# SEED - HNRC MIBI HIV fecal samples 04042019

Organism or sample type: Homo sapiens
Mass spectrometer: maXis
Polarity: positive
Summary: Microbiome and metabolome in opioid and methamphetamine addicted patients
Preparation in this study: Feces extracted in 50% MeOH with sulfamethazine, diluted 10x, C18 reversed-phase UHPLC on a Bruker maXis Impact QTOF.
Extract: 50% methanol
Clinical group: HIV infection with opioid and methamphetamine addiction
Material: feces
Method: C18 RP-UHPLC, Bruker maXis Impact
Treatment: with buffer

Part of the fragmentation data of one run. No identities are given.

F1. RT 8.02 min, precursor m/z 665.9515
177.117=1.00|277.221=1.00

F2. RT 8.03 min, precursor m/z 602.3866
89.063=0.03|171.066=0.01|599.382=0.02|602.384=1.00

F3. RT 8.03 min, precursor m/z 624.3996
540.018=0.13|622.044=1.00|624.400=0.15

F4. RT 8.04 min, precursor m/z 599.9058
89.062=0.99|102.067=0.64|211.076=0.93|597.352=1.00

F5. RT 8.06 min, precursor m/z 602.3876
89.061=0.04|133.088=0.04|599.387=0.04|602.385=1.00

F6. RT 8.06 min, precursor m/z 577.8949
128.956=0.49|213.091=0.42|277.220=1.00

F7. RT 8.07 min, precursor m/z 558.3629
265.134=0.02|558.357=1.00

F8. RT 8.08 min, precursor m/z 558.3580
64.982=0.03|277.219=0.03|558.358=1.00

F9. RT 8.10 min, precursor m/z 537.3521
184.895=0.03|242.854=0.02|497.292=0.02|537.351=1.00

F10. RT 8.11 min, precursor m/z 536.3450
497.292=0.13|536.343=1.00

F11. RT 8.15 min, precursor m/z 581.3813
301.219=0.13|581.380=1.00

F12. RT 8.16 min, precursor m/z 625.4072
477.999=0.05|540.021=0.14|558.029=0.05|622.043=1.00|623.046=0.24|625.407=0.19

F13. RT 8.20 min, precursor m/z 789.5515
87.046=0.01|89.062=0.01|133.088=0.01|184.079=0.01|309.291=0.01|310.288=0.01|789.552=1.00

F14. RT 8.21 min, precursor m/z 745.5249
309.288=0.01|310.286=0.01|745.525=1.00

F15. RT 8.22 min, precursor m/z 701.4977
310.289=0.01|311.293=0.01|701.497=1.00

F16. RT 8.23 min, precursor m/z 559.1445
207.035=0.03|223.070=0.06|225.049=0.04|226.044=0.03|268.006=0.03|269.009=0.03|282.055=0.03|283.058=0.04|287.019=0.05|299.077=0.05|356.085=0.04|357.078=0.10|358.078=0.04|559.143=1.00

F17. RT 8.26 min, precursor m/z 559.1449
225.052=0.07|283.055=0.08|357.075=0.05|559.143=1.00

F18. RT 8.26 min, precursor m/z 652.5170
309.287=1.00|310.289=0.28

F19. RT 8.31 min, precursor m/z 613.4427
299.148=0.01|327.236=0.01|328.235=0.02|613.443=1.00

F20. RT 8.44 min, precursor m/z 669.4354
242.854=0.04|669.433=1.00

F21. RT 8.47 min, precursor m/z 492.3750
184.891=0.05|292.197=0.30|421.335=0.06|422.347=0.05|492.375=1.00

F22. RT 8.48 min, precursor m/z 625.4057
540.015=0.08|622.042=1.00|623.046=0.24|625.404=0.15

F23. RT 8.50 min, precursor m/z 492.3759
112.040=0.10|292.194=0.76|293.198=0.10|421.334=0.16|492.377=1.00

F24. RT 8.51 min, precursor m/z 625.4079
478.001=0.05|540.019=0.12|622.042=1.00|623.046=0.24|625.404=0.12

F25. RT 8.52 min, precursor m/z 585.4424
105.074=0.09|107.090=0.05|109.104=0.60|110.108=0.08|119.087=0.06|121.105=0.13|131.091=0.04|133.104=0.14|143.088=0.08|145.104=0.26|147.120=0.08|157.104=0.15|159.119=0.12|161.137=0.07|171.120=0.08|173.135=0.05|175.151=0.16|183.121=0.10|187.151=0.05|197.136=0.09|209.136=0.15|211.155=0.12|221.160=0.16|223.158=0.06|237.167=0.04|252.884=0.06|261.173=0.05|299.145=1.00|300.150=0.24|582.384=0.39|583.385=0.11|583.421=0.15

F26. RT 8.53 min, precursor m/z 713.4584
89.063=0.04|711.529=0.05|711.941=0.06|713.460=1.00

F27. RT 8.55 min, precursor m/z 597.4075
105.072=0.07|107.088=0.14|109.104=0.20|119.089=0.25|120.092=0.08|128.066=0.07|131.087=0.12|133.067=0.15|133.105=0.13|135.083=0.17|135.121=0.16|137.098=0.08|143.087=0.10|145.106=0.30|147.120=1.00|157.105=0.23|159.121=0.15|161.135=0.17|170.111=0.09|171.120=0.19|173.100=0.07|173.137=0.29|183.121=0.11|185.136=0.07|187.115=0.07|189.131=0.08|195.122=0.14|196.126=0.07|197.136=0.13|201.133=0.21|203.146=0.08|209.139=0.09|211.152=0.15|223.156=0.09|225.134=0.08|285.188=0.09

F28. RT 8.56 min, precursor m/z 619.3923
133.088=0.04|184.893=0.05|248.982=0.04|269.944=0.04|277.221=0.04|289.950=0.07|329.970=0.05|331.969=0.11|351.969=0.07|352.954=0.04|353.967=0.05|393.980=0.12|413.987=0.10|415.980=0.11|455.995=0.18|476.004=0.17|478.001=0.44|540.017=1.00|541.022=0.07|558.029=0.37|616.398=0.24|616.897=0.13|617.406=0.08|619.387=0.41

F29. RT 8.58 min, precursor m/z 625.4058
477.999=0.05|540.018=0.14|622.042=1.00|623.046=0.22|625.407=0.17

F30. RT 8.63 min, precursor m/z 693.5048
133.090=0.02|309.286=0.02|355.268=0.03|507.089=0.02|690.442=0.07|690.943=0.03|691.947=0.02|693.508=1.00

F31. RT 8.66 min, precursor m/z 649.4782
226.261=0.04|645.936=0.03|646.411=0.12|646.922=0.08|647.412=0.06|647.915=0.03|649.478=1.00

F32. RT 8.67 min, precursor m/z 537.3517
80.952=0.03|128.958=0.03|142.031=0.13|147.122=0.07|177.163=0.03|184.894=0.05|223.071=0.06|282.291=0.07|355.078=0.04|397.394=0.06|537.348=1.00

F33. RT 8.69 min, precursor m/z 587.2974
109.105=0.08|197.137=0.05|201.169=0.05|221.156=0.08|299.145=1.00|300.149=0.26|301.162=0.64|302.165=0.05|558.016=0.05

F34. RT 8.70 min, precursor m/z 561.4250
184.894=0.05|242.854=0.03|559.148=0.09|561.425=1.00

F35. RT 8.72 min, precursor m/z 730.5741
131.072=0.05|133.088=0.06|177.118=0.06|185.140=0.06|211.160=0.05|215.186=0.07|229.166=0.09|252.164=0.08|264.274=0.11|277.227=0.06|297.259=0.08|306.296=0.12|321.264=0.12|339.275=0.31|340.279=0.09|414.309=1.00|415.316=0.43|416.320=0.05

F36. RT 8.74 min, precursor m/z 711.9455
87.045=0.03|183.862=0.02|233.199=0.03|277.222=0.05|363.187=0.03|451.236=0.02|708.975=0.03|709.411=0.02|709.481=0.03|711.944=1.00

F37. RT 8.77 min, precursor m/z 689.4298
121.067=0.03|147.083=0.01|165.094=0.01|177.115=0.01|226.258=0.01|233.194=0.03|277.219=0.04|355.222=0.01|355.270=0.01|377.231=0.02|399.243=0.01|407.218=0.01|451.246=0.01|633.165=0.01|659.419=0.02|686.464=0.02|686.965=0.01|689.429=1.00

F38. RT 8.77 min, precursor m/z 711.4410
89.063=0.06|133.086=0.07|162.078=0.05|184.893=0.05|233.196=0.06|277.221=0.06|287.160=0.05|311.189=0.06|681.431=0.06|708.970=0.10|709.469=0.04|711.444=1.00

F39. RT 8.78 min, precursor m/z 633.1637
147.068=0.01|207.040=0.01|209.030=0.02|223.071=0.05|224.071=0.04|225.063=0.05|226.055=0.01|227.046=0.02|267.006=0.04|268.005=0.02|269.000=0.02|281.060=0.04|282.057=0.03|283.060=0.03|285.013=0.02|286.018=0.02|287.014=0.02|297.081=0.01|299.068=0.03|300.068=0.02|301.067=0.03|329.247=0.02|341.021=0.01|343.023=0.02|355.078=0.07|356.075=0.07|357.076=0.13|358.073=0.05|360.035=0.02|361.036=0.02|371.113=0.02|372.104=0.02|373.104=0.02|430.098=0.02|432.100=0.01|633.163=1.00

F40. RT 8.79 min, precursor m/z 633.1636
73.049=0.02|149.047=0.02|184.895=0.02|207.038=0.02|223.068=0.07|224.071=0.04|225.067=0.05|226.050=0.02|227.045=0.02|267.007=0.04|268.006=0.05|269.003=0.06|281.063=0.04|282.055=0.03|283.056=0.03|285.015=0.04|286.016=0.02|287.013=0.05|299.069=0.03|300.069=0.04|301.071=0.03|329.252=0.02|341.028=0.03|343.023=0.05|355.077=0.11|356.077=0.08|357.077=0.19|358.075=0.06|359.072=0.02|371.112=0.02|372.106=0.03|373.112=0.04|374.097=0.02|431.095=0.02|630.873=0.02|633.162=1.00
